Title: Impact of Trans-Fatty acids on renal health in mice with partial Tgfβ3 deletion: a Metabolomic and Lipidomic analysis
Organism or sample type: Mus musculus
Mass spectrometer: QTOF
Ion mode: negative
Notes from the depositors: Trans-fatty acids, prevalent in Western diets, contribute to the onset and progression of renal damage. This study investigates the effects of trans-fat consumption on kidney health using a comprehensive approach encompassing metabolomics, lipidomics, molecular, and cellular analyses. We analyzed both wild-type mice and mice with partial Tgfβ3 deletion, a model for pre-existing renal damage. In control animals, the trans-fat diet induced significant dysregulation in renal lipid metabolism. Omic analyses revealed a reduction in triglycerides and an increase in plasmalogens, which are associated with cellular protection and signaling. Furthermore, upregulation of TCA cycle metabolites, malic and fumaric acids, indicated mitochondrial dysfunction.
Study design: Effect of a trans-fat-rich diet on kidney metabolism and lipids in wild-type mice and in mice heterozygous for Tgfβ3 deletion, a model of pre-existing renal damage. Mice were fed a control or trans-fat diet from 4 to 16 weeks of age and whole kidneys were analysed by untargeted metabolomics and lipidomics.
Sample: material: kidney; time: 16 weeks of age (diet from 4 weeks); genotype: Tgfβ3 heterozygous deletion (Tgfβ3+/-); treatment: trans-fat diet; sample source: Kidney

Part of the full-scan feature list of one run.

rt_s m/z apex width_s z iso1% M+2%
47 551.174 1.7e3 5 - - -
47 217.053 1.6e3 5 - - -
47 239.018 1.5e3 9 - - -
47 594.148 1.5e3 6 - - -
47 332.994 1.3e3 7 - - -
47 146.868 1.2e3 4 - - -
47 253.073 1.2e3 5 - - -
47 282.931 1.2e3 8 - - -
48 146.983 2.4e3 7 - - -
48 397.903 2.0e3 5 - - -
48 570.172 1.9e3 6 - - -
48 514.285 1.9e3 7 - - -
48 361.929 1.8e3 4 - - -
48 150.905 1.8e3 4 - - -
48 199.039 1.7e3 6 - - -
48 156.892 1.7e3 7 - - -
48 329.190 1.7e3 5 - - -
48 399.902 1.6e3 6 - - -
48 354.063 1.5e3 11 - - -
48 172.867 1.5e3 7 - - -
48 236.021 1.3e3 6 - - -
48 173.081 1.3e3 4 - - -
48 297.036 1.3e3 6 - - -
48 497.024 1.2e3 6 - - -
48 217.931 1.2e3 7 - - -
48 107.907 1.2e3 9 - - -
48 276.915 1.1e3 4 - - -
48 385.052 9.6e2 5 - - -
49 114.025 3.3e3 8 - - -
49 291.902 2.8e3 6 - - -
49 133.904 2.6e3 7 - - -
49 362.935 2.5e3 6 - - -
49 203.035 2.3e3 3 - - -
49 376.066 2.1e3 9 - - -
49 171.102 2.0e3 6 - - -
49 267.967 1.8e3 16 - - -
49 439.943 1.7e3 8 - - -
49 587.980 1.3e3 4 - - -
49 511.968 1.2e3 4 - - -
49 700.963 1.0e3 5 - - -
49 428.058 9.8e2 16 - - -
50 180.917 2.5e3 14 - - -
50 201.039 2.1e3 6 - - -
50 118.899 2.0e3 8 - - -
50 1010.026 1.5e3 5 - - -
50 201.113 1.5e3 4 - - -
50 156.996 1.3e3 16 - - -
50 437.945 1.3e3 4 - - -
50 172.985 1.1e3 5 - - -
50 213.017 1.0e3 27 - - -
50 210.911 1.0e3 52 - - -
50 291.005 9.9e2 8 - - -
50 268.979 9.0e2 7 - - -
51 382.002 3.2e3 5 - - -
51 559.204 3.2e3 10 - - -
51 341.021 1.9e3 7 - - -
51 389.965 1.8e3 4 - - -
51 166.994 1.7e3 25 - - -
51 126.936 1.6e3 7 - - -
51 228.987 1.6e3 9 - - -
51 456.021 1.4e3 6 - - -
51 370.088 1.3e3 11 - - -
51 444.030 1.1e3 9 - - -
51 353.049 1.1e3 5 - - -
51 225.055 1.0e3 10 - - -
51 284.947 9.6e2 4 - - -
51 122.985 9.0e2 6 - - -
52 132.867 2.9e3 15 - - -
52 197.061 2.6e3 12 - - -
52 342.004 2.3e3 12 - - -
52 157.011 2.1e3 12 - - -
52 165.979 2.0e3 5 - - -
52 144.959 2.0e3 13 - - -
52 402.025 1.6e3 12 - - -
52 106.990 1.4e3 5 - - -
52 227.072 1.4e3 8 - - -
52 208.929 1.3e3 12 - - -
52 255.065 1.3e3 6 - - -
52 329.959 1.2e3 12 - - -
52 194.988 1.2e3 8 - - -
52 371.960 1.2e3 15 - - -
52 356.996 1.1e3 8 - - -
52 299.027 1.1e3 12 - - -
52 376.951 1.0e3 42 - - -
52 386.061 9.7e2 9 - - -
52 399.995 9.7e2 4 - - -
52 149.984 9.1e2 8 - - -
53 372.963 1.7e3 10 - - -
53 188.949 1.4e3 14 - - -
53 329.233 1.4e3 6 - - -
53 92.902 9.9e2 24 - - -
54 92.920 3.2e3 111 - - -
54 136.910 3.1e3 97 - - -
54 128.960 2.9e3 8 - - -
54 401.019 2.5e3 14 - - -
54 260.976 2.3e3 6 - - -
54 267.114 2.2e3 4 - - -
54 278.985 1.2e3 8 - - -
54 132.989 1.1e3 11 - - -
54 389.891 1.1e3 4 - - -
54 175.983 1.0e3 7 - - -
55 340.997 3.3e3 15 - - -
55 288.971 3.2e3 5 - - -
55 176.980 3.1e3 11 - - -
55 399.922 2.5e3 4 - - -
55 218.982 2.3e3 8 - - -
55 303.944 2.1e3 5 - - -
55 391.961 2.0e3 9 - - -
55 227.928 2.0e3 5 - - -
55 401.919 1.9e3 4 - - -
55 184.949 1.9e3 10 - - -
55 217.899 1.8e3 5 - - -
55 228.936 1.7e3 5 - - -
55 236.970 1.6e3 8 - - -
55 183.938 1.5e3 6 - - -
55 331.977 1.4e3 10 - - -
55 219.896 1.4e3 4 - - -
55 234.976 1.3e3 5 - - -
55 258.946 1.2e3 4 - - -
55 393.959 1.0e3 7 - - -
55 290.969 1.0e3 5 - - -
55 164.998 9.2e2 27 - - -
56 152.979 2.8e3 21 - - -
56 322.045 1.2e3 26 - - -
56 551.086 1.0e3 26 - - -
56 122.930 8.8e2 12 - - -
56 174.990 8.6e2 6 - - -
56 369.013 8.6e2 25 - - -
57 211.001 3.3e3 22 - - -
58 403.048 1.9e3 186 1 41 -
58 235.925 1.7e3 21 - - -
58 295.994 1.7e3 134 - - -
58 221.024 1.1e3 23 - - -
58 292.985 1.0e3 21 - - -
59 90.905 2.0e3 45 - - -
59 331.028 1.3e3 163 - - -
59 386.984 8.9e2 81 - - -
59 255.942 8.8e2 21 - - -
60 108.989 2.5e3 34 - - -
60 90.998 2.0e3 22 - - -
60 303.030 1.8e3 16 - - -
60 229.011 1.7e3 30 - - -
60 296.618 1.3e3 13 - - -
60 249.979 1.3e3 125 - - -
60 1047.937 1.3e3 44 - - -
60 218.869 9.7e2 23 - - -
60 262.859 9.2e2 19 - - -
60 255.105 9.1e2 7 - - -
60 1049.935 8.9e2 96 - - -
61 58.959 2.9e3 570 - - -
61 219.968 2.0e3 320 - - -
61 459.203 1.7e3 6 - - -
61 327.034 9.6e2 22 - - -
62 200.997 9.5e2 7 - - -
62 368.088 9.3e2 15 - - -
63 221.155 2.1e3 5 - - -
63 236.105 1.9e3 5 - - -
63 294.181 1.4e3 12 - - -
63 220.147 1.0e3 4 - - -
64 344.154 1.8e3 4 - - -
65 211.020 1.9e3 154 - - -
65 256.953 9.7e2 38 - - -
65 118.941 8.7e2 20 - - -
66 300.049 2.5e3 30 - - -
66 243.027 1.6e3 44 - - -
66 365.165 1.6e3 7 - - -
66 357.090 1.4e3 28 - - -
67 155.989 1.2e3 161 - - -
68 166.920 2.0e3 39 - - -
68 348.096 9.5e2 18 - - -
68 145.898 8.7e2 16 - - -
71 165.913 1.0e3 55 - - -
73 283.137 3.2e3 7 - - -
73 164.929 1.4e3 142 - - -
73 311.223 1.1e3 14 - - -
73 387.287 1.0e3 8 - - -
74 221.974 9.1e2 23 - - -
75 206.989 3.0e3 10 - - -
78 152.902 2.3e3 79 - - -
78 172.961 9.3e2 41 - - -
79 163.896 1.2e3 25 - - -
80 315.254 2.0e3 12 - - -
80 983.992 1.8e3 507 - - -
82 176.951 1.1e3 20 - - -
82 120.939 9.2e2 25 - - -
83 151.896 2.6e3 71 - - -
84 239.906 1.2e3 48 - - -
85 269.212 1.0e3 15 - - -
86 333.136 2.7e3 7 - - -
86 1186.149 1.6e3 6 - - -
86 346.056 1.4e3 27 - - -
86 350.126 1.3e3 5 - - -
87 206.989 3.2e3 7 - - -
87 196.894 8.9e2 102 - - -
88 259.022 2.0e3 119 - - -
88 145.898 8.7e2 99 - - -
88 221.973 8.6e2 8 - - -
89 184.003 1.1e3 25 - - -
90 256.012 1.2e3 228 - - -
94 128.975 1.2e3 55 - - -
95 271.228 1.0e3 8 - - -
97 377.162 1.0e3 6 - - -
98 248.081 2.6e3 65 - - -
98 485.140 1.8e3 15 1 45 -
98 323.169 1.2e3 22 - - -
99 295.228 3.2e3 6 1 27 -
99 142.897 8.8e2 89 - - -
100 279.164 2.1e3 8 - - -
100 176.950 9.0e2 21 - - -
101 664.065 1.0e3 19 - - -
103 277.185 1.1e3 6 - - -
106 183.012 2.8e3 12 - - -
106 379.157 1.4e3 7 - - -
106 319.228 1.1e3 16 - - -
107 285.040 9.5e2 23 - - -
108 529.306 2.2e3 6 - - -
108 197.028 1.5e3 18 - - -
108 248.583 8.7e2 68 - - -
109 253.921 1.2e3 11 - - -
109 573.331 1.0e3 7 - - -
112 477.067 1.3e3 97 - - -
112 430.050 8.9e2 6 - - -
113 61.989 1.3e3 7 - - -
113 221.970 8.8e2 18 - - -
115 310.986 9.0e2 12 - - -
117 361.167 1.1e3 8 - - -
118 378.158 8.9e2 6 - - -
119 176.949 8.9e2 18 - - -
120 421.227 2.9e3 7 1 28 -
121 292.981 8.7e2 38 - - -
122 206.989 3.4e3 32 - - -
123 555.273 2.8e3 9 1 31 -
123 481.257 1.2e3 11 - - -
124 352.857 1.7e3 78 - - -
125 531.274 2.5e3 12 1 37 -
125 450.263 1.6e3 10 - - -
126 410.237 1.3e3 7 - - -
127 184.003 1.2e3 19 - - -
128 393.172 2.3e3 7 1 24 -
128 327.236 1.0e3 7 - - -
129 327.233 1.1e3 21 - - -
133 279.233 1.3e3 26 - - -
133 195.913 9.8e2 66 - - -
134 656.319 9.5e2 9 - - -
134 529.312 8.6e2 21 - - -
135 362.238 1.3e3 9 - - -
137 538.316 2.5e3 16 1 30 -
137 131.897 1.2e3 35 - - -
137 310.986 9.5e2 10 - - -
139 236.952 1.4e3 259 - - -
139 221.973 9.9e2 41 - - -
139 592.266 9.3e2 6 - - -
141 568.266 2.5e3 9 1 31 -
141 520.386 9.9e2 6 - - -
142 600.203 1.3e3 9 - - -
142 100.953 1.1e3 9 - - -
142 645.200 9.2e2 8 - - -
144 452.278 2.8e3 7 1 30 -
144 353.209 2.3e3 20 - - -
144 552.310 1.1e3 11 - - -
146 119.010 9.2e2 26 - - -
147 528.310 2.5e3 13 - - -
147 683.386 2.1e3 10 1 48 -
148 330.031 1.9e3 360 - - -
148 352.859 1.7e3 83 - - -
148 221.025 1.0e3 120 - - -
149 235.925 1.7e3 46 - - -
149 253.921 1.5e3 43 - - -
149 632.318 9.5e2 11 - - -
150 557.289 2.3e3 9 1 43 -
151 469.284 2.3e3 7 - - -
151 407.188 1.2e3 10 - - -
151 311.963 1.0e3 122 - - -
152 513.311 1.3e3 6 - - -
152 255.942 1.0e3 91 - - -
153 158.942 1.0e3 110 - - -
154 590.345 3.2e3 11 1 39 -
154 271.227 9.8e2 14 - - -
156 388.253 1.4e3 12 - - -
156 415.226 8.9e2 27 - - -
157 520.267 1.6e3 12 1 34 -
158 255.233 2.8e3 25 - - -
158 526.294 2.7e3 9 1 37 -
158 552.203 1.0e3 6 - - -
158 176.953 9.7e2 64 - - -
159 150.915 9.7e2 98 - - -
159 187.941 9.5e2 89 - - -
161 614.346 2.6e3 10 1 45 -
162 285.039 8.9e2 154 - - -
163 502.294 9.6e2 9 - - -
164 417.212 1.9e3 18 1 28 -
164 148.901 1.6e3 71 - - -
164 295.991 1.4e3 10 - - -
164 221.969 1.1e3 24 - - -
165 608.319 2.5e3 12 1 34 -
165 239.905 1.6e3 100 - - -
165 592.300 1.5e3 13 1 33 -
165 640.254 1.3e3 12 - - -
165 685.254 1.3e3 14 1 61 -
166 430.047 9.2e2 120 - - -
168 447.253 1.1e3 7 - - -
168 182.955 8.9e2 163 - - -
169 409.237 1.3e3 19 - - -
169 152.995 1.0e3 64 - - -
170 460.284 1.8e3 17 1 32 -
170 367.232 1.1e3 28 - - -
171 546.192 1.7e3 6 - - -
173 498.192 1.5e3 21 - - -
173 218.868 1.4e3 87 - - -
173 447.272 8.9e2 9 - - -
174 281.968 1.3e3 290 - - -
174 528.308 1.2e3 9 - - -
175 522.192 3.4e3 16 1 36 -
175 235.925 1.8e3 24 - - -
175 423.275 1.2e3 7 - - -
175 493.239 1.1e3 12 - - -
175 512.163 1.1e3 13 - - -
177 281.249 3.2e3 15 - - -
177 578.218 1.3e3 15 1 44 -
177 256.954 1.3e3 104 - - -
178 391.225 2.8e3 12 1 27 -
178 546.281 2.5e3 15 1 33 -
178 623.216 1.1e3 17 - - -
179 144.959 9.6e2 21 - - -
183 639.397 2.2e3 7 1 29 -
186 271.228 2.1e3 20 - - -
187 200.997 8.6e2 69 - - -
188 227.913 9.1e2 11 - - -
189 528.310 1.2e3 10 - - -
189 634.334 1.1e3 20 - - -
193 221.947 1.7e3 182 - - -
193 98.939 8.8e2 85 - - -
195 365.236 1.4e3 10 - - -
195 311.963 8.7e2 31 - - -
196 435.252 2.0e3 30 - - -
196 438.297 1.1e3 13 - - -
197 430.006 2.1e3 506 - - -
198 285.927 8.9e2 337 - - -
201 138.945 8.9e2 302 - - -
201 292.979 8.9e2 12 - - -
203 711.417 2.0e3 14 1 52 -
206 417.241 2.6e3 21 1 32 -
206 297.244 1.3e3 20 - - -
206 389.195 1.0e3 20 - - -
207 474.192 1.8e3 10 - - -
207 295.228 8.7e2 22 - - -
208 409.263 9.8e2 10 - - -
209 527.356 1.4e3 17 - - -
211 221.974 1.0e3 11 - - -
212 158.893 1.1e3 264 - - -
212 357.984 8.9e2 224 - - -
213 149.908 2.2e3 366 - - -
213 130.888 9.8e2 50 - - -
213 466.330 9.7e2 23 - - -
214 534.022 1.6e3 463 - - -
214 230.956 1.1e3 75 - - -
214 176.956 1.0e3 11 - - -
215 253.217 1.1e3 26 - - -
216 806.216 1.6e3 19 1 59 -
216 68.996 8.9e2 144 - - -
216 508.341 8.7e2 14 - - -
216 450.272 8.7e2 16 - - -
217 235.926 1.9e3 40 - - -
218 239.905 1.5e3 73 - - -
220 206.989 3.4e3 14 - - -
220 490.178 2.7e3 8 1 27 -
220 511.304 2.0e3 11 1 30 -
220 471.255 2.0e3 8 - - -
220 445.254 1.2e3 8 - - -
220 292.982 9.9e2 23 - - -
221 449.268 2.1e3 21 - - -
221 568.195 1.2e3 7 - - -
224 289.905 8.9e2 6 - - -
226 355.987 1.7e3 495 - - -
227 352.860 1.4e3 6 - - -
228 504.181 1.5e3 7 - - -
228 473.164 1.3e3 10 - - -
229 625.232 1.5e3 12 - - -
229 395.220 1.4e3 11 - - -
229 518.163 1.0e3 11 - - -
230 548.297 3.4e3 10 1 40 -
230 580.234 1.9e3 10 1 34 -
230 463.209 1.3e3 11 - - -
232 439.135 1.3e3 10 - - -
232 405.172 9.9e2 10 - - -
233 371.220 3.0e3 8 1 26 -
233 465.208 2.9e3 8 - - -
233 415.211 2.4e3 10 1 23 -
233 433.191 1.9e3 8 - - -
233 413.212 1.9e3 9 - - -
233 642.216 1.8e3 8 - - -
233 451.228 1.4e3 9 - - -
233 568.197 1.3e3 8 - - -
233 508.214 1.1e3 9 - - -
233 492.176 1.0e3 7 - - -
233 553.370 9.5e2 22 - - -
233 484.134 9.1e2 5 - - -
233 517.151 9.0e2 9 - - -
233 491.182 8.9e2 8 - - -
234 437.213 2.4e3 9 1 41 -
